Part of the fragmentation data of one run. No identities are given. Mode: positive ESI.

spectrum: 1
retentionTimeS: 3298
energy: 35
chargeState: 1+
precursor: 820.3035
MZ: [802.444,801.663,673.484,691.373,690.396,672.373,784.475,689.506,655.525,671.673,615.396,654.517]
i: [100,37,21,18,17,10,6,6,4,3,2,2]

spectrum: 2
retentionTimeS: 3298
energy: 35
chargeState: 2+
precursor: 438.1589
MZ: [364.770,363.848,373.744,310.238,429.454,400.828,594.202,566.416,420.350,372.856,322.137,419.221,399.965,265.101,746.254,428.614,356.376,599.389,723.416,394.376,491.368,402.326,130.034,568.337,153.039,308.112]
i: [100,24,21,17,10,8,8,7,6,6,6,5,4,3,3,3,3,3,3,3,3,2,2,2,2,2]

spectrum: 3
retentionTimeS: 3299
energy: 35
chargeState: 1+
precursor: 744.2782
MZ: [726.462,708.281,579.358,597.381,725.786,651.446,494.299,417.320,633.363,615.359,399.279,690.382,596.770,451.429,669.428,274.162,435.419,476.278,496.309]
i: [100,63,57,38,17,8,6,5,5,5,4,4,4,3,3,3,3,2,2]

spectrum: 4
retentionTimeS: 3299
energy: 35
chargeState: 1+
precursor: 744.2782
MZ: [726.295,708.400,579.362,597.362,651.443,727.282,615.379,669.367,494.287,633.459,417.313,709.531,399.385,451.397,690.378,476.336]
i: [100,49,39,30,6,5,5,4,4,4,3,3,3,2,2,2]

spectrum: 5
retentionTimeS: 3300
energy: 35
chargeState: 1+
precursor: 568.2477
MZ: [388.330,550.452,389.360]
i: [100,5,2]

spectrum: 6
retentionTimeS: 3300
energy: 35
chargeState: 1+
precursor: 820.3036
MZ: [802.509,801.467,673.461,691.338,690.364,672.387,784.534,689.397,655.426,598.372]
i: [100,25,20,20,17,7,6,4,3,2]

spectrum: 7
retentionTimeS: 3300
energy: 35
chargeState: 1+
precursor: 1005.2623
MZ: [975.197,519.239,987.368,986.443,337.229,875.754]
i: [100,27,8,8,4,3]

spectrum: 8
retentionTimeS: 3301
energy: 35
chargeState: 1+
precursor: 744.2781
MZ: [726.335,708.321,579.319,597.373,725.657,651.383,633.433,615.328,494.277,451.275,399.358,417.330,669.538,690.393,476.283,274.104]
i: [100,56,52,40,10,9,6,5,5,4,4,3,3,3,3,2]

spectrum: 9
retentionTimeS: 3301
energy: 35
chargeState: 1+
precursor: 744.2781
MZ: [726.321,708.357,579.361,597.294,727.343,709.351,580.368,598.373,651.318,615.233,633.376,494.252,669.361,417.367,451.338,399.352,690.525,476.298,274.186]
i: [100,52,42,29,20,11,7,5,5,4,4,4,4,3,3,3,2,2,2]

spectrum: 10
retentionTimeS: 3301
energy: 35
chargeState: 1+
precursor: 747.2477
MZ: [728.329,271.079,710.361,433.153,581.371,599.384,729.467,580.494,598.362,585.319,711.334,653.576,617.240,579.350,597.333,692.444,671.478,635.281,600.353,708.393,582.403,496.325]
i: [100,62,50,38,23,22,13,10,9,8,5,5,5,4,4,3,3,3,3,2,2,2]

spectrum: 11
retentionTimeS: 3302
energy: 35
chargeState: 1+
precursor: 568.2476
MZ: [388.314,550.404,389.377,370.298]
i: [100,5,3,2]

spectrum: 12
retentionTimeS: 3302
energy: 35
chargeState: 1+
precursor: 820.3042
MZ: [802.433,673.418,691.401,801.338,690.382,672.422,784.517,689.483,655.365,615.335,616.422,727.404]
i: [100,18,16,16,14,7,6,3,3,2,2,2]

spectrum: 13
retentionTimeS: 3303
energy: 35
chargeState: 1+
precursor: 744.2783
MZ: [726.430,708.357,579.322,597.384,725.781,651.471,615.300,494.314,633.337,417.209,669.364,451.229,476.334,274.118,690.408,399.318,435.282,341.341,596.407,614.232]
i: [100,66,57,37,19,8,5,5,4,4,4,4,3,3,3,3,3,2,2,2]

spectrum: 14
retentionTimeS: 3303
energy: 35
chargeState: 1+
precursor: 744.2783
MZ: [726.305,708.396,579.411,597.401,727.375,651.417,615.302,494.381,709.396,633.458,669.433,451.435,690.463,399.310,417.464]
i: [100,50,40,31,6,6,5,4,4,3,3,3,3,3,3]

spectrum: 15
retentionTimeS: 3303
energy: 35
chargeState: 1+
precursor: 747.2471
MZ: [728.302,271.103,433.186,710.361,581.385,599.393,585.297,729.407,580.509,598.458,653.314,617.248,579.460,711.485,671.426,313.084,567.246,582.462,597.423,692.273,419.329,367.296,600.320]
i: [100,96,68,52,31,29,19,12,10,9,9,9,5,5,4,4,4,4,3,3,2,2,2]

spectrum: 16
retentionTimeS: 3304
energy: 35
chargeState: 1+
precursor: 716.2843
MZ: [569.300,641.477,587.406,698.395,551.338]
i: [100,16,4,3,2]

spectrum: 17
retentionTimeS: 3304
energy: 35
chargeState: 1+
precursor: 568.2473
MZ: [388.305,550.297,389.388,493.274]
i: [100,5,3,2]

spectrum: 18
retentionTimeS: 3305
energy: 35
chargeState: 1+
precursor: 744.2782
MZ: [726.211,708.285,579.343,597.433,651.435,596.784,615.385,494.365,633.478,399.391,417.306,669.540,476.291,614.312,690.496]
i: [100,53,46,28,8,6,5,4,4,4,3,3,3,3,3]

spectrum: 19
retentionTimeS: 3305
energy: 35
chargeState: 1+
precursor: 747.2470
MZ: [271.103,433.198,728.298,710.352,581.362,585.339,599.383,729.406,617.204,598.419,653.482,580.431,711.432,567.372,313.135,582.399,579.571]
i: [100,54,50,25,15,15,13,11,5,5,4,3,3,3,2,2,2]

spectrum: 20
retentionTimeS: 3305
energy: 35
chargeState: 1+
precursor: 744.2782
MZ: [726.306,708.328,579.379,597.391,727.359,651.373,709.361,615.367,494.323,633.338,669.296,417.336,451.260,690.498,580.373,399.281,598.371]
i: [100,48,37,29,10,6,6,4,4,4,3,3,3,3,3,2,2]

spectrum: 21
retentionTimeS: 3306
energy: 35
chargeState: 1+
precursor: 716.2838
MZ: [569.336,641.434,587.217,698.406]
i: [100,16,4,3]

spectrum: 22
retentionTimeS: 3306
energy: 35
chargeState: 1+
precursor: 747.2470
MZ: [271.107,433.167,585.261,272.208,434.189,729.299,586.370,313.279,711.538]
i: [100,64,14,12,10,8,3,2,2]

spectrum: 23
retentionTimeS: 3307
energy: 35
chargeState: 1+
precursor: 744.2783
MZ: [726.254,708.348,579.302,597.380,651.472,615.226,494.377,399.333,614.343,274.069,417.308,451.262,633.426,669.456,476.277,596.351,690.410]
i: [100,51,47,31,7,5,4,3,3,3,3,3,3,3,3,2,2]

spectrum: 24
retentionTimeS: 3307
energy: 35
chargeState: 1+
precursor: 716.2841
MZ: [569.331,641.395,587.443,698.385,551.441]
i: [100,17,4,3,2]

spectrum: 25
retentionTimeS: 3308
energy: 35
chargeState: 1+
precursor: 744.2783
MZ: [726.262,708.374,579.382,597.335,727.301,709.381,651.355,615.371,580.345,633.382,494.298,669.396,417.389,598.353,399.285,435.308,451.411,690.426]
i: [100,49,39,32,15,7,6,6,5,4,4,4,3,3,3,2,2,2]

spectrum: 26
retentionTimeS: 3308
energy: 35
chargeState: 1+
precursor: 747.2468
MZ: [271.110,433.094,585.288,272.195,434.201,729.300,586.377,313.152]
i: [100,66,15,13,11,6,5,2]

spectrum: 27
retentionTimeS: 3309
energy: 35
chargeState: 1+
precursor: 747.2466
MZ: [271.083,433.215,728.339,585.342,710.309,581.387,729.443,599.414]
i: [100,58,18,15,9,6,5,4]

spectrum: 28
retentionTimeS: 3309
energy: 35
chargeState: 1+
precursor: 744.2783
MZ: [726.317,708.350,579.348,597.241,725.598,651.400,615.316,614.300,633.465,494.291,476.270,669.365,451.283,417.272,399.389,435.330,274.151,690.476]
i: [100,64,52,42,13,8,6,5,5,5,4,4,4,3,3,3,3,2]

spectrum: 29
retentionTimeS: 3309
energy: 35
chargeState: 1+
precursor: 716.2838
MZ: [569.329,641.434,587.288,698.393,551.346]
i: [100,18,5,3,2]

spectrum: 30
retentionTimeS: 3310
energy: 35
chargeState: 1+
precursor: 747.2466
MZ: [271.072,433.137,272.130,585.319,434.196,586.381,729.402,567.266,313.235]
i: [100,65,17,16,13,6,6,3,2]

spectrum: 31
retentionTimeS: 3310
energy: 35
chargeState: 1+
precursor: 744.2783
MZ: [726.334,708.389,579.350,597.358,727.319,709.342,580.396,598.470,615.316,651.359,417.285,494.356,633.385,669.337,476.333,274.205,451.307,399.352,652.500,435.389,616.543]
i: [100,47,40,37,28,17,11,10,7,7,5,5,3,3,3,3,3,2,2,2,2]

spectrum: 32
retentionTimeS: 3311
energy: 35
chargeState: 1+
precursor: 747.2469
MZ: [271.094,433.134,585.359,728.264,710.358,729.463,599.342,313.198,581.511]
i: [100,60,15,10,5,4,3,2,2]

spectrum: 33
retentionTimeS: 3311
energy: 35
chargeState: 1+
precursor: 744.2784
MZ: [726.344,708.330,579.483,597.324,725.546,614.260,615.369,651.429,596.348,633.304,417.246,494.253,690.390,578.369,399.418,669.516,476.394,435.386,274.192,668.566]
i: [100,67,50,39,21,9,7,7,7,5,5,5,5,4,3,3,3,3,2,2]

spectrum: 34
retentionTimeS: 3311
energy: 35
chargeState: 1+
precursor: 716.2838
MZ: [569.303,641.466,587.200,698.281,551.358]
i: [100,15,5,3,3]

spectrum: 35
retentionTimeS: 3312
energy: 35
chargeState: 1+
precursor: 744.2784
MZ: [726.339,727.422,579.362,708.330,597.332,709.329,580.443,598.440,615.361,652.408,616.353,651.404,271.233,417.211,634.350,341.313,691.268,669.211,633.204,476.402,670.363,451.245,690.322,433.072,554.432,495.294,494.334,435.431]
i: [100,74,44,43,41,37,26,24,12,7,6,6,6,5,5,4,4,3,3,3,3,3,3,3,2,2,2,2]

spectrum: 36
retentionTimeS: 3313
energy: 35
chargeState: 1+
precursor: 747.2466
MZ: [271.110,433.122,585.414,728.341,710.406,599.358,729.501,581.387]
i: [100,59,13,10,5,4,3,2]

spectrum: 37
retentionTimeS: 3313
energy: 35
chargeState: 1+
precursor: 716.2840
MZ: [569.334,641.380,587.199,698.379,551.390]
i: [100,14,4,3,2]

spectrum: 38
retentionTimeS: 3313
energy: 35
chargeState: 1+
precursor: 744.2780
MZ: [726.333,708.293,579.484,597.358,725.524,614.334,651.419,615.379,633.391,596.338,417.294,669.492,578.510,494.283,416.310,451.359,399.228,690.535,274.168,341.367,435.411]
i: [100,70,52,44,25,11,8,7,7,7,4,4,4,4,3,3,3,3,2,2,2]

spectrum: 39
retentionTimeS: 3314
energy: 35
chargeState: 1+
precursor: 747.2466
MZ: [271.086,433.117,272.060,434.176,585.291,586.383,729.321,730.412,567.256]
i: [100,62,30,25,12,9,4,4,2]

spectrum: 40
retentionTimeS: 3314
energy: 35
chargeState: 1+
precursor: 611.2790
MZ: [579.317,561.349,593.322]
i: [100,15,4]

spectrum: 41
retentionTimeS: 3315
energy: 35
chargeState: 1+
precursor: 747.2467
MZ: [271.085,433.197,585.413,728.386,710.371,419.399,729.293,581.398,599.411,313.123]
i: [100,63,15,11,5,4,4,3,2,2]

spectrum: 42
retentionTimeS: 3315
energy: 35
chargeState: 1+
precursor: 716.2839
MZ: [569.320,641.453,587.359,698.370,551.330]
i: [100,16,4,4,2]

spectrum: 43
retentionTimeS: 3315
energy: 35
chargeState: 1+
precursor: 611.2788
MZ: [579.326,561.300,593.524]
i: [100,15,4]

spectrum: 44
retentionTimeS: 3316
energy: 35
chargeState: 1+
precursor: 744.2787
MZ: [726.336,708.286,579.284,597.335,725.385,614.295,596.333,615.251,669.432,651.308,633.396,417.300,494.246,399.307,690.386,435.283,425.222,451.153,668.288,709.370,561.343]
i: [100,61,44,35,18,9,8,7,7,7,6,4,4,4,4,3,3,2,2,2,2]

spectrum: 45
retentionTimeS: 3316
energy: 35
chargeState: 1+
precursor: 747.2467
MZ: [271.105,433.149,434.230,272.041,585.301,586.332,729.360,567.327,601.370,600.507]
i: [100,65,24,23,12,7,6,3,2,2]

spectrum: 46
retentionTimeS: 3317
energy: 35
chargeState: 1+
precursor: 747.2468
MZ: [271.104,433.175,585.409,728.402,419.319,710.374,617.274,437.365,729.409,581.448,599.468,313.246]
i: [100,64,15,15,10,6,5,4,3,3,3,3]

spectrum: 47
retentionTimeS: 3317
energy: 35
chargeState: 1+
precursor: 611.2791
MZ: [579.300,561.345,593.458]
i: [100,15,4]

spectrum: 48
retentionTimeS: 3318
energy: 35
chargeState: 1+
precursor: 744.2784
MZ: [726.438,708.438,597.394,579.433,725.615,596.323,614.236,615.375,651.376,578.720,707.571,633.322,416.296,669.425,417.334,690.547,398.896,595.312,476.263,494.339,668.387]
i: [100,56,44,39,38,14,13,10,7,7,7,6,5,4,4,3,3,3,3,3,3]

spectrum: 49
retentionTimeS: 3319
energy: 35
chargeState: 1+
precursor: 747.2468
MZ: [271.084,433.087,728.312,585.306,419.360,617.230,729.336,437.339,599.486,710.458,618.439]
i: [100,47,13,12,8,5,4,4,4,4,2]

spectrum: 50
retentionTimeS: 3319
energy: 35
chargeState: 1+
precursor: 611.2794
MZ: [579.324,561.400,593.492]
i: [100,15,4]

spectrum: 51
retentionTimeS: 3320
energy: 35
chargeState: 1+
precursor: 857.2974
MZ: [728.536,839.106,727.499,782.273,485.292,842.856,790.477,560.133,337.160,833.640,495.069,799.003,838.032,561.153,813.438,555.305,483.939,677.536,387.294,848.192,694.483,821.238,693.305,607.352,780.303,519.328,754.495,709.205]
i: [100,98,90,80,62,55,53,40,34,34,31,28,25,24,23,22,21,21,21,21,20,20,20,20,19,18,18,17]

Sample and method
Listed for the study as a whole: Petroselinum crispum, blank sample
Mass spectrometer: LTQ-FT (Thermo Fisher Scientific)
Sample: treatment: cultivation shelf grown, 34S labeled; cultivar: Paramount; tissue: root; organism: Petroselinum crispum
Title: LC-MS analysis of parsley
Repository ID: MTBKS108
